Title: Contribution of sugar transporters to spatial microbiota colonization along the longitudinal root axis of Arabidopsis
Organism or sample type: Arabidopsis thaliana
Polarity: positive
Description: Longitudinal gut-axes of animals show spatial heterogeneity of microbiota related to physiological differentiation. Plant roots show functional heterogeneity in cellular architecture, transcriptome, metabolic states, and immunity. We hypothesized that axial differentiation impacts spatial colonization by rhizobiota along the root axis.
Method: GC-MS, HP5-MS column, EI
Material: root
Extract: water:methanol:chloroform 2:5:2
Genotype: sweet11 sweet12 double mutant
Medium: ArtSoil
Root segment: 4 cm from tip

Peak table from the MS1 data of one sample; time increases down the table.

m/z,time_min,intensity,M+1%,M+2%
231.1,20.10,2.9e3,25,-
113.0,20.10,2.6e3,-,-
173.0,20.10,2.6e3,-,-
229.1,20.10,2.3e3,-,-
215.1,20.10,2.0e3,-,-
109.0,20.10,2.0e3,-,-
170.0,20.10,1.7e3,-,-
123.0,20.10,1.7e3,-,-
111.1,20.11,5.4e3,-,-
83.1,20.11,4.9e3,-,-
132.0,20.11,4.1e3,-,-
159.0,20.11,4.0e3,14,-
97.0,20.11,3.9e3,-,-
85.1,20.11,3.6e3,-,-
112.1,20.11,3.3e3,-,-
169.0,20.11,3.0e3,-,-
139.1,20.11,2.7e3,-,-
91.0,20.11,2.6e3,-,-
99.0,20.11,2.2e3,-,-
246.1,20.11,2.2e3,-,-
469.3,20.11,1.9e3,44,-
228.1,20.11,1.5e3,-,-
204.1,20.11,1.3e4,-,-
117.0,20.11,6.5e3,-,-
71.1,20.11,3.7e3,-,-
95.0,20.11,3.5e3,-,-
157.0,20.11,2.5e3,-,-
297.2,20.11,2.1e3,26,-
206.0,20.11,1.9e3,-,-
129.0,20.11,7.3e3,-,-
185.1,20.11,4.6e3,19,19
205.0,20.11,3.7e3,-,-
98.0,20.11,3.0e3,-,-
219.0,20.11,2.1e3,-,-
130.0,20.11,2.1e3,-,-
296.2,20.11,2.0e3,-,-
367.3,20.11,1.8e3,35,-
116.0,20.11,1.6e3,-,-
156.0,20.11,3.3e3,-,-
386.3,20.11,2.5e3,33,-
67.0,20.12,2.1e3,-,-
221.1,20.33,1.0e4,23,15
295.0,20.33,5.1e3,-,-
369.1,20.33,3.2e3,-,-
296.0,20.33,1.8e3,-,-
377.0,20.46,2.4e3,-,-
315.0,20.46,2.3e3,-,-
66.1,20.50,1.7e3,-,-
242.0,20.51,2.1e3,-,-
361.1,20.51,1.9e3,-,-
314.0,20.52,1.6e3,-,-
218.0,20.53,9.0e3,-,-
373.0,20.53,7.0e3,37,-
390.0,20.53,4.4e3,-,-
375.0,20.53,2.9e3,-,-
187.0,20.53,2.8e3,-,-
315.0,20.53,2.5e3,28,-
156.9,20.53,2.3e3,-,-
313.0,20.53,2.2e3,-,-
311.0,20.53,2.2e3,-,-
179.9,20.53,1.8e3,-,-
451.1,20.54,1.4e4,44,21
389.0,20.54,8.2e3,-,-
156.0,20.54,4.7e3,-,-
179.0,20.54,4.6e3,-,-
467.1,20.54,4.3e3,-,-
466.1,20.54,3.8e3,-,-
468.1,20.54,2.5e3,40,19
391.0,20.54,2.3e3,-,-
312.0,20.54,1.5e3,-,-
529.1,20.54,4.9e3,50,25
143.1,20.57,2.9e3,-,-
166.0,20.57,2.4e3,-,-
85.0,20.57,1.7e3,-,-
81.0,20.57,1.7e3,-,-
202.0,20.57,1.7e3,-,-
111.0,20.57,1.6e3,-,-
121.0,20.57,1.6e3,-,-
112.1,20.58,1.1e4,-,-
70.1,20.58,8.8e3,-,-
71.1,20.58,8.5e3,-,-
113.1,20.58,5.0e3,12,-
98.0,20.58,3.7e3,-,-
84.1,20.58,3.7e3,-,-
97.0,20.58,3.4e3,-,-
297.2,20.58,2.8e3,20,-
139.1,20.58,2.7e3,14,-
203.0,20.58,2.5e3,-,-
158.1,20.58,2.1e3,-,-
125.1,20.58,2.0e3,-,-
83.1,20.58,5.5e3,-,-
82.0,20.58,1.7e3,-,-
169.0,20.58,1.7e3,-,-
361.1,20.58,9.6e3,32,17
101.0,20.58,1.5e3,-,-
117.0,20.58,5.1e3,-,-
116.0,20.58,1.8e3,-,-
161.0,20.59,1.7e3,-,-
189.0,20.66,1.9e3,-,-
217.1,20.67,1.2e4,-,-
129.0,20.67,3.3e3,-,-
271.0,20.67,2.6e3,29,21
169.0,20.67,2.3e3,-,-
243.0,20.67,1.9e3,-,-
319.1,20.67,1.8e3,33,22
245.1,20.67,1.5e3,-,-
218.1,20.67,3.2e3,-,-
219.0,20.67,2.2e3,-,-
494.2,20.67,2.0e3,48,26
333.1,20.67,1.5e3,-,-
117.0,20.71,4.7e3,-,-
361.2,20.72,4.8e3,30,14
132.0,20.72,2.8e3,-,-
425.4,20.72,2.6e3,35,-
279.1,20.74,1.2e4,-,-
145.1,20.74,8.1e3,-,-
248.9,20.74,3.8e3,29,-
87.0,20.74,2.6e3,-,-
477.0,20.74,2.5e3,32,23
210.0,20.74,2.5e3,-,-
322.9,20.74,2.1e3,-,-
265.0,20.74,1.3e4,29,-
205.0,20.74,1.1e4,-,-
339.0,20.74,1.0e4,36,-
131.0,20.74,7.8e3,-,-
461.0,20.74,6.9e3,41,-
489.1,20.74,6.9e3,46,-
206.0,20.74,5.0e3,-,-
280.1,20.74,4.7e3,-,-
413.1,20.74,4.5e3,-,-
353.1,20.74,4.1e3,-,-
384.9,20.74,3.6e3,38,-
219.1,20.74,3.5e3,-,-
251.0,20.74,3.4e3,-,-
487.1,20.74,2.9e3,48,-
443.1,20.74,2.3e3,43,-
491.1,20.74,2.3e3,39,18
414.0,20.74,2.2e3,-,-
462.9,20.74,2.1e3,49,23
225.0,20.74,1.9e3,-,-
202.9,20.74,1.5e3,-,-
155.0,20.74,1.5e3,-,-
534.0,20.74,1.5e3,-,-
325.0,20.74,1.4e4,30,-
399.0,20.74,9.4e3,-,-
475.0,20.74,6.8e3,48,-
459.0,20.74,4.9e3,46,-
400.0,20.74,4.2e3,-,-
535.0,20.74,4.0e3,54,-
577.2,20.74,4.0e3,56,-
285.0,20.74,2.7e3,22,-
473.0,20.74,2.5e3,42,-
579.2,20.74,2.4e3,33,16
533.0,20.74,2.2e3,-,-
563.0,20.74,2.1e3,-,-
235.0,20.74,2.0e3,27,-
161.0,20.74,1.8e3,-,-
299.0,20.74,1.5e3,29,-
85.0,20.74,1.5e3,-,-
383.0,20.75,1.5e3,-,-
537.0,20.75,1.5e3,51,-
96.9,20.81,1.7e3,-,-
204.1,20.85,5.5e3,-,-
361.1,20.85,3.8e3,-,-
362.1,20.85,1.8e3,39,-
361.1,20.94,1.7e3,-,-
156.8,20.98,2.4e3,-,-
373.0,20.98,5.5e3,37,-
390.0,20.98,2.2e3,-,-
315.0,20.98,1.9e3,29,26
375.0,20.98,1.7e3,33,-
311.0,20.98,1.5e3,-,-
451.1,20.99,9.7e3,45,26
156.0,20.99,4.3e3,-,-
389.0,20.99,4.3e3,-,-
529.2,20.99,3.9e3,-,-
187.1,20.99,3.8e3,-,-
467.1,20.99,3.7e3,-,-
179.0,20.99,2.7e3,-,-
530.1,20.99,2.2e3,-,-
468.1,20.99,2.0e3,46,26
218.1,20.99,2.8e3,-,-
361.1,21.01,1.9e3,36,18
204.1,21.04,5.0e3,-,-
197.0,21.05,7.2e3,22,7
135.0,21.05,5.8e3,-,-
259.0,21.05,2.5e3,28,-
97.0,21.09,2.3e3,-,-
221.1,21.10,1.0e4,26,17
369.1,21.10,3.4e3,39,27
295.1,21.11,5.9e3,32,26
97.1,21.12,5.9e3,-,-
129.0,21.12,5.2e3,-,-
83.1,21.12,5.0e3,-,-
71.1,21.12,4.4e3,-,-
85.1,21.12,4.1e3,-,-
98.1,21.12,3.8e3,-,-
95.1,21.12,3.5e3,-,-
143.0,21.12,3.2e3,17,-
70.0,21.12,2.9e3,-,-
202.1,21.12,2.6e3,-,-
215.1,21.12,2.4e3,22,-
82.0,21.12,2.3e3,-,-
99.0,21.12,2.1e3,-,-
246.1,21.12,2.1e3,-,-
185.0,21.12,1.6e3,-,-
497.4,21.12,1.6e3,-,-
154.0,21.12,1.6e3,-,-
228.0,21.12,1.5e3,-,-
201.1,21.12,9.9e3,-,-
341.2,21.12,7.9e3,-,-
357.3,21.12,5.7e3,27,-
111.1,21.12,5.7e3,-,-
117.0,21.12,5.3e3,-,-
213.1,21.12,4.9e3,18,-
145.0,21.12,4.5e3,-,-
247.1,21.12,4.3e3,25,-
132.0,21.12,3.0e3,-,-
159.0,21.12,2.8e3,-,-
139.1,21.12,2.7e3,-,-
112.0,21.12,2.7e3,-,-
84.0,21.12,2.6e3,-,-
113.1,21.12,2.4e3,-,-
157.0,21.12,2.1e3,-,-
229.1,21.12,1.9e3,-,-
123.1,21.12,1.8e3,-,-
170.1,21.12,1.6e3,-,-
169.1,21.12,1.6e3,-,-
231.1,21.12,1.5e3,-,-
173.0,21.12,1.5e3,-,-
109.0,21.12,2.7e3,-,-
325.2,21.12,2.0e3,-,-
172.0,21.12,1.8e3,-,-
266.1,21.12,1.5e3,-,-
204.0,21.16,3.6e3,-,-
361.1,21.16,1.6e3,-,-
82.0,21.19,3.5e3,-,-
67.0,21.19,2.9e3,-,-
157.0,21.19,2.7e3,-,-
170.0,21.19,2.1e3,-,-
325.1,21.19,2.0e3,-,-
138.0,21.19,1.5e3,-,-
201.1,21.19,1.1e4,19,11
111.1,21.19,7.9e3,-,-
129.0,21.19,7.3e3,-,-
117.0,21.19,7.2e3,-,-
145.1,21.19,5.8e3,-,-
159.0,21.19,5.6e3,13,-
213.1,21.19,5.5e3,22,-
85.1,21.19,4.7e3,-,-
98.1,21.19,4.5e3,-,-
143.0,21.19,4.2e3,17,-
70.0,21.19,3.8e3,-,-
139.1,21.19,3.7e3,-,-
231.1,21.19,3.6e3,27,-
169.1,21.19,3.1e3,-,-
172.0,21.19,3.1e3,-,-
91.0,21.19,2.9e3,-,-
84.0,21.19,2.8e3,-,-
215.1,21.19,2.5e3,-,-
171.0,21.19,2.5e3,-,-
126.0,21.19,2.2e3,-,-
356.2,21.19,2.0e3,-,-
125.0,21.19,1.9e3,-,-
121.0,21.19,1.7e3,-,-
341.2,21.20,9.9e3,30,-
357.3,21.20,7.6e3,37,-
131.0,21.20,7.2e3,-,-
83.1,21.20,7.2e3,-,-
97.1,21.20,6.5e3,-,-
71.1,21.20,5.7e3,-,-
247.1,21.20,5.6e3,20,-
229.1,21.20,4.3e3,26,-
246.1,21.20,4.0e3,-,-
113.1,21.20,3.9e3,-,-
112.1,21.20,3.6e3,-,-
99.1,21.20,2.9e3,-,-
228.1,21.20,2.6e3,-,-
266.1,21.20,2.3e3,-,-
123.1,21.20,2.3e3,-,-
154.1,21.20,2.1e3,-,-
137.1,21.20,1.8e3,-,-
72.1,21.20,1.5e3,-,-
173.0,21.20,2.7e3,-,-
325.2,21.20,2.5e3,37,-
497.4,21.20,2.1e3,36,-
130.0,21.20,1.8e3,-,-
340.2,21.20,1.6e3,-,-
95.1,21.20,4.7e3,-,-
81.0,21.20,3.5e3,-,-
141.0,21.20,1.5e3,-,-
132.0,21.21,4.4e3,-,-
156.0,21.21,3.4e3,-,-
185.1,21.22,7.4e3,16,12
268.2,21.22,4.4e3,-,-
324.2,21.22,3.4e3,-,-
109.1,21.22,3.3e3,-,-
414.3,21.22,2.3e3,-,-
395.3,21.22,2.3e3,28,-
204.1,21.40,5.0e3,-,-
239.0,21.40,2.7e3,19,-
257.2,21.42,3.4e3,24,-
168.1,21.42,1.8e3,-,-
145.1,21.47,5.7e3,-,-
265.0,21.47,1.2e4,29,-
325.0,21.47,9.6e3,36,-
279.1,21.47,9.3e3,-,-
339.0,21.47,8.3e3,37,-
205.0,21.47,8.2e3,-,-
131.0,21.47,6.8e3,-,-
399.0,21.47,6.5e3,42,-
489.1,21.47,5.2e3,47,-
460.9,21.47,4.8e3,45,-
280.0,21.47,4.5e3,-,-
413.0,21.47,4.0e3,-,-
206.1,21.47,3.8e3,-,-
251.0,21.47,3.2e3,23,-
459.0,21.47,3.2e3,47,-
578.2,21.47,3.0e3,-,-
219.0,21.47,3.0e3,-,-
384.9,21.47,2.4e3,-,-
87.0,21.47,2.4e3,-,-
285.0,21.47,2.2e3,25,-
414.1,21.47,2.2e3,-,-
443.1,21.47,2.2e3,38,-
189.0,21.47,1.8e3,-,-
462.9,21.47,1.5e3,-,-
403.0,21.47,5.6e3,29,-
475.0,21.47,5.1e3,49,-
577.2,21.47,4.9e3,-,-
353.0,21.47,3.3e3,-,-
535.0,21.47,3.2e3,45,-
487.1,21.47,2.5e3,50,-
579.2,21.47,2.2e3,44,23
322.9,21.47,2.2e3,34,-
473.0,21.47,2.1e3,-,-
235.0,21.47,1.9e3,-,-
563.1,21.47,1.7e3,52,-
491.0,21.47,1.7e3,46,26
533.0,21.47,1.6e3,52,-
225.0,21.47,1.5e3,-,-
477.0,21.48,1.9e3,-,-
204.1,21.61,1.2e4,-,-
205.0,21.61,3.4e3,-,-
206.0,21.61,1.8e3,-,-
239.0,21.61,1.6e3,-,-
135.0,21.62,9.4e3,18,16
197.0,21.62,1.4e4,19,10
259.1,21.62,4.1e3,26,13
217.1,21.63,9.8e3,-,-
218.1,21.63,3.4e3,-,-
289.1,21.63,2.3e3,22,-
216.0,21.63,1.9e3,-,-
129.0,21.63,3.7e3,-,-
541.1,21.63,2.4e3,46,28
318.1,21.63,2.4e3,-,-
433.2,21.63,1.9e3,36,27
305.1,21.63,1.9e3,-,-
391.0,21.63,1.7e3,-,-
219.0,21.63,1.6e3,-,-
319.1,21.63,1.9e3,-,-
295.1,21.83,5.6e3,34,28
221.1,21.83,1.1e4,27,-
369.1,21.84,3.1e3,-,-
165.0,21.89,2.1e3,-,-
233.0,21.94,2.0e3,-,-
252.0,21.94,1.9e3,-,-
72.0,21.94,1.7e3,-,-
189.0,21.95,4.5e3,-,-
293.1,21.95,4.3e3,-,-
229.1,21.95,4.2e3,-,-
155.0,21.95,2.9e3,-,-
143.0,21.95,2.8e3,-,-
89.0,21.95,2.7e3,-,-
104.0,21.95,2.3e3,-,-
257.0,21.95,2.3e3,-,-
113.0,21.95,2.0e3,-,-
333.1,21.95,1.9e3,31,26
116.0,21.95,1.8e3,-,-
271.1,21.95,1.4e4,26,13
103.0,21.95,1.4e4,-,-
243.1,21.95,1.4e4,22,-
450.2,21.95,1.2e4,36,25
117.0,21.95,7.4e3,-,-
309.1,21.95,7.4e3,33,16
131.0,21.95,7.0e3,-,-
319.1,21.95,5.4e3,34,19
245.1,21.95,4.3e3,24,-
232.1,21.95,4.1e3,-,-
231.1,21.95,4.0e3,-,-
157.0,21.95,3.8e3,-,-
235.1,21.95,3.5e3,-,-
203.1,21.95,3.4e3,-,-
294.1,21.95,3.3e3,-,-
206.1,21.95,3.2e3,-,-
332.1,21.95,2.6e3,-,-
161.0,21.95,2.5e3,-,-
236.0,21.95,2.3e3,-,-
101.0,21.95,2.2e3,-,-
259.1,21.95,1.8e3,-,-
